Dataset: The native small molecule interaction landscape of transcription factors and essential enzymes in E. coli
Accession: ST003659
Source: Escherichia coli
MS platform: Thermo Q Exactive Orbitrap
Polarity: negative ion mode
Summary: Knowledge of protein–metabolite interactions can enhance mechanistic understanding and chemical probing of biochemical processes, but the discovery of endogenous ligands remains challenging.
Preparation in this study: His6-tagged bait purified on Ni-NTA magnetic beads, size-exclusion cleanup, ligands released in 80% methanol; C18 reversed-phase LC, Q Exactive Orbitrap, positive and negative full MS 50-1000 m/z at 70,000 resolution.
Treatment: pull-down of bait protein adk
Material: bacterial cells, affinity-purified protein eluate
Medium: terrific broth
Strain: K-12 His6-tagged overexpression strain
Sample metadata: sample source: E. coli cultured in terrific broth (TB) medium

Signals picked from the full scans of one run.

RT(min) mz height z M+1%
9.65 203.055 1.1e5 - -
9.65 429.212 9.2e4 - -
9.67 151.042 1.2e5 - -
9.67 283.082 1.1e5 - -
9.69 433.316 1.2e5 - -
9.69 112.998 9.1e4 - -
9.70 339.145 1.1e5 - -
9.70 257.066 1.0e5 - -
9.74 179.070 1.0e5 - -
9.76 226.108 1.1e5 - -
9.76 433.244 1.1e5 - -
9.76 126.029 1.1e5 - -
9.76 139.006 1.1e5 - -
9.76 649.420 1.1e5 - -
9.76 271.155 1.0e5 - -
9.78 620.382 1.3e5 - -
9.78 274.137 1.1e5 - -
9.82 152.985 9.9e4 - -
9.84 229.127 9.6e4 - -
9.86 236.095 9.8e4 - -
9.88 747.436 1.3e5 - -
9.88 448.335 1.2e5 - -
9.90 347.262 1.2e5 - -
9.90 157.013 9.8e4 - -
